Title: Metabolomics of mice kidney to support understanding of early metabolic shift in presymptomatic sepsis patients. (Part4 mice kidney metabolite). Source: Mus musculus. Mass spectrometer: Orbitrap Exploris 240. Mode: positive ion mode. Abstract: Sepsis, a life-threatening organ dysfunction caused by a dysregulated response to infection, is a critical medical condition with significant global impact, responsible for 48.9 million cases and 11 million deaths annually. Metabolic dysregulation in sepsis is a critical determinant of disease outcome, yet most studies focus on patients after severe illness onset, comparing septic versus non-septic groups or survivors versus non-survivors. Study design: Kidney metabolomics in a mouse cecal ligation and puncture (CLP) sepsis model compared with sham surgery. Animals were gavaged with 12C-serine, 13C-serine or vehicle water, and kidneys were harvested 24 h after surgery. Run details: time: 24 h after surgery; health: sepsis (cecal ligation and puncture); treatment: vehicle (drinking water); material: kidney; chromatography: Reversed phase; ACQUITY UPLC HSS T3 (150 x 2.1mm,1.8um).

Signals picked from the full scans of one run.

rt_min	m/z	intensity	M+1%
5.16	296.124	6.2e5	-
5.16	606.924	5.9e5	77
5.16	409.220	4.6e5	19
5.16	258.187	3.9e5	-
5.16	361.208	3.9e5	-
5.16	173.078	3.5e5	-
5.16	286.176	2.9e5	-
5.16	404.250	2.5e5	-
5.17	245.113	7.4e5	-
5.17	601.836	4.3e5	68
5.17	475.288	4.2e5	-
5.17	388.256	3.6e5	-
5.17	533.293	3.4e5	-
5.17	482.250	3.4e5	52
5.17	368.229	3.3e5	-
5.17	381.214	3.0e5	-
5.17	495.249	2.9e5	-
5.17	372.698	2.4e5	38
5.18	292.169	1.5e6	18
5.18	473.308	1.5e6	23
5.18	215.660	1.1e6	21
5.18	430.314	9.5e5	20
5.18	114.055	4.6e5	-
5.18	274.140	3.2e5	-
5.19	253.118	1.7e6	13
5.19	276.155	1.3e6	-
5.19	90.055	8.9e5	-
5.19	460.277	7.8e5	-
5.19	298.137	7.4e5	-
5.19	243.183	6.9e5	-
5.19	253.093	6.6e5	-
5.19	291.049	6.2e5	-
5.19	345.213	4.9e5	-
5.19	467.225	4.5e5	21
5.19	159.028	3.7e5	-
5.19	203.103	2.9e5	-
5.19	398.738	2.8e5	-
5.19	236.128	2.6e5	-
5.20	387.272	1.3e6	18
5.20	444.294	7.7e5	-
5.20	334.690	7.5e5	33
5.20	400.201	7.0e5	39
5.20	287.171	5.6e5	-
5.20	99.044	5.5e5	-
5.20	430.278	5.4e5	16
5.20	573.336	4.9e5	-
5.20	525.327	4.3e5	66
5.20	375.188	4.2e5	-
5.20	344.197	3.6e5	-
5.20	458.774	3.5e5	-
5.20	294.161	3.3e5	-
5.20	506.243	2.9e5	-
5.20	435.762	2.7e5	-
5.22	318.185	8.3e5	36
5.22	423.716	8.0e5	39
5.22	361.245	5.1e5	-
5.22	313.709	4.2e5	56
5.22	283.164	3.8e5	-
5.22	388.219	2.7e5	-
5.23	486.304	1.4e6	-
5.23	208.133	1.0e6	13
5.23	243.655	9.7e5	-
5.23	244.191	5.6e5	-
5.23	276.144	5.3e5	-
5.23	272.172	4.8e5	-
5.23	373.185	4.7e5	-
5.23	423.260	2.7e5	-
5.23	555.253	2.6e5	-
5.24	310.140	1.3e6	16
5.24	389.251	4.7e5	-
5.24	488.283	4.6e5	-
5.24	345.177	4.5e5	-
5.24	503.281	4.0e5	53
5.24	478.252	3.2e5	-
5.24	416.262	3.2e5	-
5.24	290.135	2.4e5	-
5.25	377.240	1.8e6	-
5.25	445.277	7.2e5	21
5.25	549.617	5.4e5	88
5.25	433.273	4.3e5	47
5.25	431.159	3.9e5	-
5.25	317.182	3.8e5	-
5.25	311.675	3.1e5	-
5.25	190.121	3.0e5	-
5.25	289.048	2.8e5	-
5.25	375.223	2.7e5	-
5.26	324.192	1.6e6	17
5.26	152.057	1.5e6	-
5.26	239.648	7.3e5	22
5.26	268.104	5.0e5	-
5.26	492.255	3.6e5	-
5.26	592.309	2.7e5	58
5.26	407.250	2.4e5	-
5.26	290.086	2.4e5	-
5.27	260.161	1.8e6	-
5.27	241.116	1.1e6	-
5.27	357.213	1.1e6	-
5.27	120.065	1.0e6	-
5.27	283.129	8.1e5	-
5.27	282.142	6.3e5	-
5.27	171.113	5.9e5	-
5.27	201.123	4.3e5	-
5.27	465.781	4.1e5	50
5.27	436.733	3.8e5	-
5.27	475.632	3.5e5	65
5.27	310.857	3.3e5	-
5.27	331.198	3.2e5	-
5.28	359.240	1.5e6	17
5.28	551.312	1.5e6	58
5.28	455.749	9.0e5	53
5.28	365.222	7.8e5	42
5.29	381.213	8.3e5	17
5.29	285.156	8.0e5	-
5.29	431.225	7.5e5	-
5.29	340.198	5.4e5	29
5.29	578.628	3.5e5	106
5.29	345.225	3.4e5	-
5.29	377.197	2.9e5	-
5.29	531.289	2.4e5	20
5.31	346.197	1.4e6	-
5.31	272.190	1.4e6	24
5.31	387.272	1.2e6	-
5.31	333.192	1.1e6	-
5.31	229.663	9.9e5	23
5.31	501.788	5.1e5	-
5.31	544.345	4.0e5	-
5.31	368.229	3.6e5	-
5.31	403.230	2.6e5	-
5.31	717.346	2.5e5	-
5.32	239.137	1.6e6	-
5.32	433.302	1.4e6	-
5.32	245.150	1.3e6	26
5.32	409.220	9.1e5	25
5.32	402.246	8.6e5	17
5.32	361.245	7.5e5	-
5.32	331.234	7.3e5	-
5.32	370.209	5.5e5	-
5.32	365.128	3.6e5	-
5.32	488.283	3.5e5	-
5.32	345.213	2.9e5	-
5.32	533.236	2.6e5	-
5.33	320.175	1.0e6	-
5.33	302.196	6.5e5	-
5.33	430.278	6.4e5	21
5.33	450.246	2.8e5	-
5.33	553.321	2.7e5	-
5.33	317.218	2.6e5	-
5.33	262.165	2.5e5	-
5.34	153.041	1.7e6	-
5.34	277.164	1.6e6	31
5.34	480.282	1.5e6	26
5.34	451.267	1.5e6	-
5.34	285.083	1.1e6	-
5.34	307.065	9.7e5	-
5.34	192.138	8.4e5	13
5.34	586.831	5.7e5	-
5.34	558.319	3.3e5	62
5.34	244.171	2.9e5	-
5.34	388.256	2.9e5	-
5.34	348.177	2.9e5	-
5.34	317.182	2.4e5	-
5.35	292.169	1.4e6	13
5.35	416.287	1.2e6	22
5.35	359.229	9.3e5	-
5.35	389.251	6.2e5	-
5.35	373.256	5.4e5	-
5.35	363.753	5.4e5	37
5.35	517.977	4.8e5	82
5.35	297.108	4.6e5	-
5.35	311.124	4.5e5	-
5.35	293.113	4.1e5	-
5.35	586.362	3.9e5	-
5.35	417.198	3.8e5	-
5.35	298.164	3.6e5	-
5.35	637.355	3.6e5	73
5.35	389.203	3.0e5	-
5.35	292.133	2.9e5	-
5.36	279.134	1.3e6	-
5.36	587.352	1.3e6	-
5.36	470.309	9.3e5	24
5.36	130.086	6.6e5	-
5.36	294.689	5.7e5	-
5.36	267.643	5.4e5	-
5.36	511.793	4.0e5	65
5.36	514.600	3.7e5	98
5.36	429.264	3.4e5	-
5.36	331.198	3.3e5	-
5.36	534.280	2.9e5	-
5.36	373.281	2.8e5	-
5.36	771.397	2.7e5	92
5.36	316.127	2.6e5	-
5.37	421.193	1.7e6	17
5.37	441.251	1.6e6	45
5.37	321.706	1.6e6	30
5.37	335.704	1.0e6	34
5.37	443.175	6.6e5	-
5.37	391.712	6.2e5	-
5.37	389.239	5.8e5	-
5.37	290.171	5.4e5	-
5.37	499.239	4.1e5	-
5.37	307.205	4.0e5	34
5.37	312.153	3.4e5	-
5.37	577.281	2.9e5	65
5.37	374.183	2.9e5	-
5.37	295.676	2.6e5	-
5.37	274.165	2.5e5	-
5.37	368.549	2.4e5	65
5.38	442.235	5.4e5	57
5.38	81.033	5.4e5	-
5.38	424.741	4.9e5	44
5.38	337.080	4.5e5	-
5.38	416.262	4.4e5	19
5.38	136.062	4.4e5	-
5.38	538.802	4.1e5	-
5.38	183.076	3.3e5	-
5.38	423.716	2.8e5	-
5.38	364.724	2.8e5	-
5.38	410.725	2.6e5	-
5.38	301.133	2.6e5	-
5.38	552.320	2.5e5	-
5.38	347.193	2.5e5	-
5.39	331.234	9.7e5	-
5.39	150.055	9.1e5	-
5.39	403.219	5.2e5	49
5.39	230.139	2.9e5	-
5.39	434.243	2.9e5	-
5.39	182.081	2.7e5	-
5.39	272.160	2.7e5	-
5.39	366.214	2.7e5	-
5.39	424.213	2.5e5	-
5.39	308.523	2.5e5	-
5.39	543.325	2.4e5	27
5.41	359.265	1.5e6	-
5.41	584.297	1.1e6	61
5.41	459.252	6.5e5	39
5.41	375.235	6.1e5	-
5.41	590.294	3.6e5	33
5.41	411.224	3.5e5	45
5.42	485.359	1.9e6	28
5.42	285.083	8.7e5	-
5.42	514.262	7.6e5	27
5.42	445.770	6.9e5	72
5.42	307.065	5.9e5	-
5.42	153.041	4.8e5	-
5.42	407.229	4.0e5	-
5.42	342.724	3.4e5	36
5.42	536.244	3.0e5	-
5.42	413.219	2.6e5	33
5.43	144.065	7.9e5	-
5.43	278.117	7.1e5	-
5.43	505.791	6.3e5	63
5.43	372.704	6.2e5	42
5.43	76.039	3.3e5	-
5.43	337.530	2.9e5	-
5.43	146.081	2.8e5	-
5.43	472.252	2.5e5	-
5.44	235.111	1.2e6	-
5.44	467.741	6.2e5	57
5.44	282.142	5.7e5	-
5.44	393.250	3.9e5	-
5.44	437.207	3.0e5	-
5.45	241.118	1.7e6	14
5.45	252.109	1.0e6	-
5.45	298.115	8.8e5	-
5.45	259.129	4.9e5	-
5.45	373.256	4.7e5	-
5.45	388.256	3.3e5	-
5.45	390.188	2.9e5	-
5.46	338.171	8.1e5	15
5.46	281.113	6.0e5	-
5.46	423.235	4.6e5	22
5.46	445.277	3.8e5	-
5.46	504.257	3.5e5	27
5.46	518.236	3.1e5	-
5.46	401.203	2.6e5	-
5.47	465.293	9.8e5	49
5.47	247.129	7.3e5	-
5.47	551.319	7.1e5	29
5.47	567.792	5.4e5	46
5.47	381.213	3.2e5	-
5.47	487.323	2.8e5	-
5.47	438.742	2.7e5	45
5.47	386.186	2.5e5	38
5.48	361.198	1.6e6	-
5.48	265.195	1.2e6	28
5.48	340.198	1.1e6	15
5.48	468.749	6.8e5	50
5.48	279.137	3.3e5	-
5.48	529.382	2.9e5	-
5.50	393.225	9.1e5	-
5.50	306.701	7.3e5	28
5.50	401.287	6.9e5	-
5.50	414.264	6.3e5	-
5.50	501.719	5.8e5	50
5.50	444.318	4.6e5	-
5.50	331.234	4.6e5	-
5.50	328.148	3.8e5	-
5.50	372.170	3.4e5	-
5.50	419.244	2.4e5	-
5.51	320.175	1.8e6	-
5.51	310.140	1.1e6	-
5.51	252.159	6.7e5	15
5.51	199.144	6.6e5	-
5.51	290.171	5.9e5	-
5.51	267.098	4.7e5	-
5.51	373.706	4.6e5	39
5.51	375.716	3.8e5	43
5.51	598.817	3.2e5	75
5.51	389.690	2.4e5	-
5.51	312.153	2.4e5	-
5.52	157.110	1.9e6	-
5.52	543.799	1.2e6	44
5.52	574.313	1.2e6	-
5.52	137.087	8.3e5	-
5.52	387.271	8.2e5	-
5.52	156.104	7.8e5	-
5.52	401.185	7.6e5	-
5.52	303.166	7.1e5	-
5.52	354.115	6.0e5	-
5.52	402.271	6.0e5	31
5.52	370.208	5.5e5	-
5.52	325.148	5.3e5	-
5.52	474.256	5.2e5	63
5.52	175.134	4.1e5	-
5.52	138.093	4.1e5	-
5.52	434.279	3.4e5	-
5.52	214.119	3.3e5	-
5.52	237.087	3.3e5	-
5.52	109.092	2.5e5	-
5.53	265.079	1.4e6	-
5.53	456.293	8.2e5	15
5.53	359.228	6.7e5	-
5.53	126.118	6.0e5	-
5.53	357.213	3.2e5	-
5.54	360.214	1.9e6	43
5.54	521.252	1.4e6	43
5.54	359.240	1.2e6	17
5.54	298.137	1.2e6	-
5.54	187.108	1.2e6	-
5.54	318.202	7.4e5	-
5.54	492.282	7.0e5	-
5.54	302.160	5.7e5	-
5.54	502.262	3.7e5	50
5.54	521.319	3.6e5	34
5.54	689.347	3.5e5	29
5.54	545.286	3.4e5	-
5.54	159.113	3.2e5	-
5.54	409.208	3.1e5	-
5.54	298.115	3.0e5	-
5.54	460.276	2.9e5	-
5.55	251.106	1.5e6	-
5.55	509.314	7.2e5	-
5.55	389.252	5.8e5	-
5.55	261.163	5.3e5	-
5.55	403.230	4.9e5	-
5.55	209.102	3.9e5	-
5.55	386.203	3.6e5	-
5.55	143.118	3.2e5	-
5.55	289.856	2.8e5	-
5.55	447.235	2.8e5	-
5.55	534.314	2.4e5	83
5.56	171.113	1.4e6	-
5.56	317.182	1.2e6	-
5.56	134.081	1.0e6	-
5.56	474.304	7.2e5	19
5.56	558.214	4.7e5	-
5.56	157.097	4.3e5	-
5.56	255.132	4.0e5	-
5.56	416.263	3.3e5	-
5.56	509.983	2.9e5	-
5.56	100.076	2.5e5	-
5.57	354.214	1.9e6	-
5.57	434.240	1.6e6	18
5.57	266.011	1.5e6	11
5.57	385.085	1.5e6	-
5.57	572.145	9.3e5	21
5.57	103.054	9.3e5	-
5.57	421.256	9.0e5	-
5.57	714.235	7.6e5	44
5.57	791.145	6.4e5	-
5.57	534.191	6.4e5	-
5.57	549.155	4.5e5	-
5.57	407.209	4.4e5	-
5.57	107.049	4.3e5	-
5.57	375.225	4.2e5	-
5.57	339.164	4.0e5	-
5.57	389.238	4.0e5	-
5.57	373.208	3.6e5	-
5.57	167.083	3.6e5	-
5.57	565.806	3.5e5	-
5.57	347.193	3.2e5	-
5.57	121.078	3.0e5	-
5.57	345.213	2.7e5	-
5.57	440.248	2.7e5	-
5.57	342.232	2.5e5	44
5.57	387.085	2.5e5	-
5.57	407.067	2.4e5	-
5.58	246.145	1.0e6	12
5.58	247.111	9.5e5	13
5.58	538.299	7.3e5	-
